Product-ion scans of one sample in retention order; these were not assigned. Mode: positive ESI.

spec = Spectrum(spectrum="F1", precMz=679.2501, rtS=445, mass=[142.0937,161.0564,193.1176,213.1066,221.1439,277.2113,287.1319,289.1367,303.9044,337.1015,338.1085,365.1358,366.0517,366.1305,389.2525,676.4125,676.4324,677.4557], I=[3,4,3,3,4,3,3,8,4,49,14,100,4,24,4,3,3,9])

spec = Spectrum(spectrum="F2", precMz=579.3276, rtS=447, mass=[162.9803,180.9889,216.9888,219.0026,234.9972,244.9822,262.9946,263.9998,319.0589,375.1174,449.1867,450.1995,505.2527,506.2624,523.2691,524.2552,577.3852,579.3217], I=[7,44,14,6,29,12,100,6,13,7,23,7,33,9,14,10,6,58])

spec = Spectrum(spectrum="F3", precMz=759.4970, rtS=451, mass=[129.0518,201.1139,215.1292,327.2534,341.2662,342.2778,359.2776,365.1335,366.1434,401.2174,415.2301,487.3281,541.3683,543.2802,615.3420,687.4253,688.4388,759.4936], I=[20,89,41,54,100,22,20,98,67,70,87,28,45,43,60,85,25,27])

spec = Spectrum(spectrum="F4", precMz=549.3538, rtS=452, mass=[100.1112,185.1168,219.1346,247.0683,265.0789,266.0891,321.1533,337.1078,395.3304,409.1196,409.1946,410.1264,410.1940,411.1978,546.3465,547.3362,547.3745,549.3541], I=[2,13,3,5,9,3,3,12,3,4,24,3,6,2,3,4,3,100])

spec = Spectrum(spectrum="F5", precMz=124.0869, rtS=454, mass=[124.0292,124.0498,124.0865,124.1093], I=[19,10,100,14])

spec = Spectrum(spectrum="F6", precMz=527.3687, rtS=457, mass=[89.0605,145.1227,211.1427,223.0607,239.2406,243.0949,251.0535,325.1236,381.1940,383.2542,385.0880,385.1165,387.2078,388.2068,485.3527,486.3617,525.3707,527.3658], I=[25,99,8,14,7,17,27,20,24,14,8,15,20,12,19,11,18,100])

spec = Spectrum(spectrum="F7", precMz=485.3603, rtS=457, mass=[126.0852,191.1812,196.1106,211.1143,229.1123,231.1253,262.2234,302.1209,313.2685,379.1940,425.3217,469.3720,482.3558,483.2632,483.2992,483.3321,483.3696,485.3558], I=[7,14,7,12,8,7,7,6,9,7,17,6,7,20,9,10,13,100])

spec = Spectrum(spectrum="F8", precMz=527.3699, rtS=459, mass=[89.0612,95.0834,145.1242,153.1611,177.0526,179.0697,207.0538,251.0685,279.1190,325.0912,325.1210,381.1887,456.2558,489.3649,509.3895,524.3049,525.3741,527.3657], I=[42,30,51,29,37,27,33,26,42,30,46,67,29,33,28,30,56,100])

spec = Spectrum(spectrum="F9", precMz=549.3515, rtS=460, mass=[115.0781,185.1130,234.0792,261.1103,263.2464,265.0864,321.1256,328.3115,337.0955,338.1033,405.2417,409.1940,508.2396,534.5159,546.4045,547.2252,547.3607,549.3522], I=[6,15,5,8,5,18,5,6,13,12,16,21,5,5,5,6,12,100])

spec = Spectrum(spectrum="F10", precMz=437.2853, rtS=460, mass=[109.0922,123.1097,159.1189,161.1311,181.1546,191.1727,193.1200,225.1361,279.2285,301.2823,331.2072,371.3449,372.3252,374.3031,417.3235,423.3877,435.3322,437.2887], I=[24,23,24,19,18,20,21,18,18,21,19,25,21,27,37,19,39,100])

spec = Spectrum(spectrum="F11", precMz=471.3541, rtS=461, mass=[109.1005,168.1258,175.1112,179.1062,181.1277,211.1496,245.2296,407.3465,411.3254,423.3304,425.3201,428.1606,428.1947,429.2009,451.3077,453.3346,454.3242,469.3279], I=[27,27,32,30,37,25,40,32,27,30,33,26,29,27,27,100,50,58])

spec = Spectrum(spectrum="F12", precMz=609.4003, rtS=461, mass=[127.1090,165.0807,175.1458,285.2478,295.2219,299.2599,309.2141,309.2824,310.2657,310.2847,365.1279,499.8441,559.4981,591.4448,606.3967,607.3229,607.3893,609.3974], I=[4,3,4,3,3,3,4,27,3,3,4,3,3,4,4,3,8,100])

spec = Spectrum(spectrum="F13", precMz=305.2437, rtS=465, mass=[145.0909,303.2580], I=[100,71])

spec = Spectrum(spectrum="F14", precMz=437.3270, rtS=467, mass=[101.0718,131.1065,143.0483,157.0264,185.1263,234.1604,248.2374,254.2656,311.2724,312.2776,324.2753,379.1538,419.3278,421.3037,421.3559,435.2673,435.3426,437.3239], I=[4,4,3,5,4,4,4,3,12,7,10,4,4,4,5,11,7,100])

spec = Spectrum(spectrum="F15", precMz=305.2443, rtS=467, mass=[107.0709,145.0901,221.1049,271.2050,279.8682,285.2245,303.1594], I=[100,87,45,60,87,66,58])

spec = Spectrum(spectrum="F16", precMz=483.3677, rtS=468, mass=[95.0828,107.0878,108.0934,123.1224,125.0994,147.0622,171.1083,189.1126,227.1270,256.2661,275.2076,341.1043,445.3591,445.3824,481.2675,481.3158,481.3520,483.3675], I=[6,7,4,4,6,4,9,6,5,4,4,5,5,4,4,7,16,100])

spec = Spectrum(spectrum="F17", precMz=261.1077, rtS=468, mass=[137.1165,213.8816,259.0407,261.1097], I=[1,1,4,100])

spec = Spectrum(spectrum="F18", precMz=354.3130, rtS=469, mass=[83.0735,111.1176,135.0872,139.1129,149.1184,163.1439,177.1417,199.1636,222.0443,227.2095,232.1664,241.0636,257.2040,295.1882,331.2680,331.2993,335.3203,354.3106], I=[31,28,24,32,36,35,25,31,29,27,24,31,23,30,63,60,26,100])

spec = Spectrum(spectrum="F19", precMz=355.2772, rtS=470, mass=[87.0272,101.0867,111.9932,115.0590,221.0345,223.2084,227.1409,230.1232,251.2441,273.1816,297.2476,313.2298,313.2940,317.2902,331.2997,332.3056,335.3229,355.2824], I=[9,10,7,7,10,10,8,10,9,11,7,9,12,7,31,7,14,100])

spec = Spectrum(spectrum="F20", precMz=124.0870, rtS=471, mass=[123.9649,124.0465,124.0859,124.3250], I=[22,29,100,13])

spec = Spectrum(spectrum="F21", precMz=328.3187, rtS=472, mass=[83.0659,83.0872,95.0846,205.1910,224.2152,241.1048,271.1176,275.2522,294.2962,309.2043,312.3220,326.2790], I=[84,95,77,79,62,100,72,52,66,57,77,82])

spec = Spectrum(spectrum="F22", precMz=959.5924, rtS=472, mass=[111.0458,129.0570,183.0999,201.1105,215.1234,255.1926,327.2520,341.2602,401.2122,415.1933,415.2338,487.3083,601.3301,615.3393,815.4370,815.4748,887.5291,959.5899], I=[30,48,33,100,46,46,26,52,29,27,45,29,38,86,35,29,29,44])

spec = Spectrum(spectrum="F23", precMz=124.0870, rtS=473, mass=[123.0873,124.0891,124.4465], I=[22,100,4])

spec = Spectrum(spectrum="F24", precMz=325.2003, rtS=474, mass=[97.0982,109.1031,133.0629,143.1061,155.1714,170.1641,193.1277,207.1674,212.1961,215.1272,241.2315,244.1768,247.2376,284.2064,284.2971,309.1674,323.1837,325.1982], I=[10,10,9,7,10,9,9,8,6,6,15,7,8,7,6,6,8,100])

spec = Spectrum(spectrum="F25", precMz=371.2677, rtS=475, mass=[84.0853,97.0989,112.1106,160.9834,163.1870,175.1516,193.1840,227.2057,242.0683,242.2111,257.2284,324.3112,333.3056,352.3260,368.8416,369.2989,369.3414,371.2719], I=[20,14,12,19,13,13,10,11,12,19,9,10,9,29,14,14,19,100])

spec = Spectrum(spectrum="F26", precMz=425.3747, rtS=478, mass=[93.0705,109.1023,147.1069,163.1476,173.1486,199.0061,207.1797,209.1780,241.2080,247.2305,269.2277,325.2954,329.2294,407.3401,407.3789,408.3585,409.3459,423.3946], I=[70,87,100,61,54,55,49,50,69,65,78,65,51,75,65,65,67,54])

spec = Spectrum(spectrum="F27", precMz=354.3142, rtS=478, mass=[99.0747,119.0784,123.8765,156.0889,183.1059,185.1383,226.9016,239.1283,245.2314,253.2982,293.1422,313.2937,331.2751,331.3088,332.2892,349.3033], I=[32,41,8,11,30,24,13,24,25,64,21,100,36,55,30,19])

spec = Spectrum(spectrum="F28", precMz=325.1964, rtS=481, mass=[95.0808,211.9537,268.1950,323.2011,325.1931], I=[7,14,11,7,100])

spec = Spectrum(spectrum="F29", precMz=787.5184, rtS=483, mass=[184.0700,197.1069,215.1286,216.1248,255.1922,301.2010,341.2632,342.2755,343.2690,429.2458,430.2468,555.3762,556.3884,573.4144,643.3657,701.4527,769.5143,770.5428], I=[19,23,86,20,27,43,100,22,19,90,26,40,20,19,30,20,38,22])

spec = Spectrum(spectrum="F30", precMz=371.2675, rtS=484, mass=[223.2097,231.0980,237.1628,242.2003,245.0794,245.1279,265.2541,283.2526,352.3192,369.2625,369.2993,369.3264,369.4198,371.2646], I=[6,11,8,9,7,3,6,6,6,9,20,9,6,100])

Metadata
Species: Homo sapiens
Mass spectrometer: maXis
Study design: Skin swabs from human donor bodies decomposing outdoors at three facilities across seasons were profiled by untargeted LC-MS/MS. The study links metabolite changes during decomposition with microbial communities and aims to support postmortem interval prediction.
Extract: 80% methanol
Treatment: decomposition of donor body outdoors
Method: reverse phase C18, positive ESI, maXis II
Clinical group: deceased
Material: skin swab
Project: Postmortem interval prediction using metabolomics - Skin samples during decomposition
